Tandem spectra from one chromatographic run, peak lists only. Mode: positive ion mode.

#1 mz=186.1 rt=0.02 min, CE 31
Main peaks	167.1; 168.4; 169.1; 170.1
Other peaks	77.2; 95.1; 104.2; 110.1; 120.1; 123.1; 139.2; 143.0; 151.1; 153.1; 157.1; 158.1

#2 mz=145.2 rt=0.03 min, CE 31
Main peaks	85.2; 127.1
Other peaks	86.1; 99.1; 102.0; 103.1

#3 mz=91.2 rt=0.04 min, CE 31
Main peaks	73.2

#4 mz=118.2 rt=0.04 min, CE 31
Main peaks	72.1; 100.1
Other peaks	59.2; 73.3; 75.1; 90.2; 101.1; 118.1

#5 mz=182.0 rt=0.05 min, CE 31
Main peaks	133.2; 134.2; 135.1; 164.0
Other peaks	136.1; 154.2; 163.3

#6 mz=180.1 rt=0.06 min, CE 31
Main peaks	133.1; 134.1; 162.0; 163.2
Other peaks	105.1; 132.1; 135.2; 147.0; 151.1; 152.1; 161.1

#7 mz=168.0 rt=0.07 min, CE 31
Main peaks	121.1; 139.0; 140.2; 149.1; 150.0; 151.1
Other peaks	97.2; 105.2; 107.2; 122.1; 123.2; 124.2; 125.2; 131.2; 135.0; 136.1; 141.2

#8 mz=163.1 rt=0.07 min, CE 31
Main peaks	89.2; 107.1; 146.0
Other peaks	101.1; 105.1; 116.4; 117.1; 118.0; 119.0; 121.1; 131.2; 132.0; 133.9; 135.1; 136.0; 144.2; 145.1; 147.1

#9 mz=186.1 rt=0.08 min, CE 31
Main peaks	110.1; 167.1; 168.2; 169.1; 170.0
Other peaks	77.1; 95.1; 104.1; 111.2; 120.1; 123.1; 139.1; 140.1; 142.9; 149.2; 150.6; 151.2; 157.1

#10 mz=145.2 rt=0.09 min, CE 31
Main peaks	85.1; 127.1
Other peaks	86.2; 99.2; 102.0; 103.2

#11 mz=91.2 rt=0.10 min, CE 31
Main peaks	73.1

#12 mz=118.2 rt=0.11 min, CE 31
Main peaks	72.2; 100.1
Other peaks	58.2; 59.1; 74.9; 76.2; 90.1; 91.2; 99.1; 101.1; 118.1

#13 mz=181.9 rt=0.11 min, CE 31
Main peaks	133.1; 134.2; 135.1
Other peaks	136.2; 154.2; 163.3; 164.0

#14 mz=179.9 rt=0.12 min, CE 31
Main peaks	133.1; 134.1; 151.2; 161.0; 162.0; 163.1
Other peaks	105.1; 121.3; 123.1; 132.1; 135.1; 137.1; 138.2; 147.0; 148.0; 150.5; 152.2

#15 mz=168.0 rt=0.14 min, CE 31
Main peaks	121.1; 139.1; 140.2; 149.1; 150.0; 151.1
Other peaks	95.2; 105.0; 107.1; 109.2; 111.2; 122.2; 123.1; 124.1; 125.1; 126.1; 131.1; 135.0

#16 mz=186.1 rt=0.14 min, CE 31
Main peaks	167.1; 168.3; 169.0; 170.1
Other peaks	77.1; 95.1; 104.1; 110.1; 111.1; 120.1; 123.2; 139.1; 143.1; 149.1; 151.1; 157.1

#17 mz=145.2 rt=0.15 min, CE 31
Main peaks	85.1; 127.0
Other peaks	86.1; 99.1; 102.1; 103.2

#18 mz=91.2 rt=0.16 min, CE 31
Main peaks	73.1
Other peaks	72.4

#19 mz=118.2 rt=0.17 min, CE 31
Main peaks	72.2; 100.1
Other peaks	58.2; 59.2; 71.2; 75.0; 89.0; 90.2; 91.1; 99.1; 101.1; 118.1

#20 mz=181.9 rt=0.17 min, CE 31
Main peaks	133.1; 134.1; 135.2
Other peaks	123.1; 136.2; 154.2; 163.3; 164.0

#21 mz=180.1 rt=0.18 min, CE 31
Main peaks	133.1; 134.1; 162.0; 163.2
Other peaks	105.1; 132.3; 135.2; 138.2; 145.1; 150.5; 151.1; 152.1; 161.2

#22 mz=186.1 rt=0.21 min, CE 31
Main peaks	110.1; 167.0; 168.2; 169.1; 170.1
Other peaks	77.1; 95.1; 104.1; 111.1; 120.0; 123.2; 139.1; 140.1; 142.9; 149.1; 151.2; 157.1

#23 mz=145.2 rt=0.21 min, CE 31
Main peaks	85.1; 127.1
Other peaks	86.1; 99.1; 102.1; 103.1; 126.2

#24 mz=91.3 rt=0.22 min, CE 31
Main peaks	73.1

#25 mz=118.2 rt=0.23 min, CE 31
Main peaks	72.1; 100.1
Other peaks	58.1; 59.2; 75.1; 90.0; 91.1; 99.2; 101.1; 118.2

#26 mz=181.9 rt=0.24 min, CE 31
Main peaks	133.1; 134.1; 135.1; 164.0
Other peaks	136.2; 153.1; 154.0; 163.1

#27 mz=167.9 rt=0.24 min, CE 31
Main peaks	121.2; 139.1; 140.2; 149.1; 150.0; 151.1
Other peaks	105.1; 107.1; 109.2; 111.1; 122.1; 123.2; 124.1; 125.1; 126.1; 134.9; 136.1

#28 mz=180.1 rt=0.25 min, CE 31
Main peaks	133.1; 134.1; 162.0; 163.1
Other peaks	132.4; 135.1; 151.0; 152.1; 161.2

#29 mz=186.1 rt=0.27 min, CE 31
Main peaks	167.1; 168.2; 169.0; 170.0
Other peaks	77.1; 95.1; 104.1; 110.1; 120.1; 123.2; 139.1; 140.2; 143.0; 149.1; 151.1; 157.2

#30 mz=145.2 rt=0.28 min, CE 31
Main peaks	85.1; 127.0
Other peaks	86.2; 99.1; 102.1; 103.2

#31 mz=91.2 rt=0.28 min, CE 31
Main peaks	73.1

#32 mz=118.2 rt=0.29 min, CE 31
Main peaks	72.1; 100.1
Other peaks	58.2; 59.2; 73.2; 75.1; 90.2; 91.2; 99.1; 101.1; 118.1

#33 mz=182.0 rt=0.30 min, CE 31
Main peaks	133.1; 134.1; 135.1; 164.0
Other peaks	105.1; 136.2; 154.1; 163.1; 165.0

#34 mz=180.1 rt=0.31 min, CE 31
Main peaks	133.1; 134.1; 162.1; 163.1
Other peaks	105.1; 132.1; 135.2; 138.2; 148.1; 151.0; 152.2; 161.2

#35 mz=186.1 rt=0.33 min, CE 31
Main peaks	110.1; 167.1; 168.3; 169.1; 170.0
Other peaks	77.1; 95.1; 104.0; 120.1; 123.2; 138.2; 139.1; 143.0; 149.1; 151.1; 157.0

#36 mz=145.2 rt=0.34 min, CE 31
Main peaks	85.1; 127.0
Other peaks	86.2; 99.2; 101.9; 103.2

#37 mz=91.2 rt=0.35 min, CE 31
Main peaks	73.1
Other peaks	63.2

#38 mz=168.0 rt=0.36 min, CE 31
Main peaks	121.1; 139.1; 140.2; 149.1; 150.0; 151.2
Other peaks	97.1; 105.2; 107.3; 109.1; 111.2; 122.1; 123.1; 124.1; 125.1; 126.0; 131.3; 135.0; 136.1; 138.2; 141.2

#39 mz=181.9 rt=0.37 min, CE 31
Main peaks	133.1; 134.1; 135.1
Other peaks	105.2; 136.1; 154.1; 163.2; 164.0

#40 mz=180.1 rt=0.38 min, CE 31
Main peaks	133.1; 134.1; 162.0; 163.1
Other peaks	105.1; 123.1; 132.2; 135.1; 146.9; 151.0; 152.1; 161.1

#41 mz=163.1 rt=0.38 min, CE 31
Main peaks	89.1; 107.1; 132.0; 133.9
Other peaks	101.2; 105.1; 117.1; 118.0; 119.0; 121.1; 131.0; 135.1; 144.1; 145.1; 146.0; 147.1

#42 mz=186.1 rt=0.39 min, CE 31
Main peaks	110.1; 167.1; 168.2; 169.0; 170.0
Other peaks	77.2; 95.1; 104.0; 120.0; 123.1; 138.2; 139.1; 140.1; 143.1; 149.1; 151.1; 153.1; 157.1

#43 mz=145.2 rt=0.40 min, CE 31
Main peaks	85.1; 127.0
Other peaks	86.2; 99.1; 103.1

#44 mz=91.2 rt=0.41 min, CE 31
Main peaks	73.1
Other peaks	72.5

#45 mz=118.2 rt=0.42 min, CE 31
Main peaks	72.2; 100.1
Other peaks	58.4; 59.3; 71.3; 75.0; 90.2; 99.1; 101.1; 118.1

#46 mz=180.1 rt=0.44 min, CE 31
Main peaks	133.1; 134.1; 162.0; 163.1
Other peaks	105.1; 132.0; 135.1; 137.2; 147.0; 151.1; 152.1; 161.1

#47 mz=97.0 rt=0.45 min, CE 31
Main peaks	55.2; 69.1; 79.1
Other peaks	70.2

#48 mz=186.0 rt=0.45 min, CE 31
Main peaks	110.1; 167.1; 168.3; 169.1; 170.0
Other peaks	77.1; 95.1; 104.1; 111.1; 120.0; 123.1; 138.2; 139.1; 140.2; 143.0; 149.2; 150.9; 157.1

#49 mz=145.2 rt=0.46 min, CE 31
Main peaks	85.1; 127.0
Other peaks	86.1; 99.1; 103.1

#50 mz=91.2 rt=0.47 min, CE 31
Main peaks	73.2

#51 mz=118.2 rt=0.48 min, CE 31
Main peaks	72.1; 100.1
Other peaks	58.2; 59.2; 60.2; 73.1; 75.0; 76.1; 90.1; 91.1; 101.1; 118.1

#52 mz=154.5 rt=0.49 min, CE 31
Main peaks	93.2; 109.1; 136.0; 137.0
Other peaks	81.2; 94.2; 95.1; 97.1; 99.2; 108.2; 110.2; 111.2; 112.1; 113.1; 122.1; 123.1; 126.1; 127.1; 138.1; 145.8

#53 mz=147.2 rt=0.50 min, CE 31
Main peaks	72.1; 75.1; 129.1
Other peaks	112.1; 130.2

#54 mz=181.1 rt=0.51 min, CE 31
Main peaks	133.2; 134.1; 135.1; 149.0; 163.1
Other peaks	132.3; 138.2; 152.1; 153.2; 162.0; 164.2

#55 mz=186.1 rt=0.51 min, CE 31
Main peaks	110.1; 167.1; 168.2; 169.1; 170.0
Other peaks	77.1; 95.0; 104.1; 120.1; 123.1; 139.1; 142.9; 149.2; 151.2; 153.1; 157.1; 158.2

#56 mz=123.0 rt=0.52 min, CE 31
Main peaks	79.2; 81.2; 95.2
Other peaks	57.2; 67.1; 94.3; 104.1; 105.1; 113.2; 123.2

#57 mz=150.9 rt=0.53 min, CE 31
Main peaks	107.1; 123.1; 132.1; 133.0
Other peaks	93.1; 109.2; 118.1; 122.3; 126.9; 131.3

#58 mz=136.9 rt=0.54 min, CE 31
Main peaks	91.0; 92.9; 95.2; 109.0; 118.0; 119.1
Other peaks	81.1; 88.8; 103.4; 104.1; 105.1; 107.0; 108.1; 117.0; 127.6; 128.2; 137.2

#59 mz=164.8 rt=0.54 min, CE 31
Main peaks	118.0; 132.0; 134.0; 146.0; 147.0
Other peaks	107.1; 108.1; 117.2; 119.1; 121.2; 123.1; 131.1; 133.0; 136.1; 137.1; 149.9; 165.1

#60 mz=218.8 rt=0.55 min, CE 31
Main peaks	200.9
Other peaks	218.8

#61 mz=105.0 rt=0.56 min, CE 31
Main peaks	87.2

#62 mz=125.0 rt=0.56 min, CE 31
Main peaks	115.3
Other peaks	81.0; 84.1; 85.1; 91.2; 97.1; 98.2; 101.8; 107.1

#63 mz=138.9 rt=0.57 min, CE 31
Main peaks	121.1
Other peaks	81.3; 83.1; 93.0; 95.1; 97.1; 109.0; 110.1; 111.1; 122.1; 129.8

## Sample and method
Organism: Rattus norvegicus
Acquired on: Thermo Q Exactive Orbitrap
This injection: material: brain tissue; method: positive mode, reversed phase C18-PFP; chromatography: Reversed phase; ACE Excel 2 C18-PFP (100 x 2.1mm, 2um)
Data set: Cocaine administration and withdrawal
Accession: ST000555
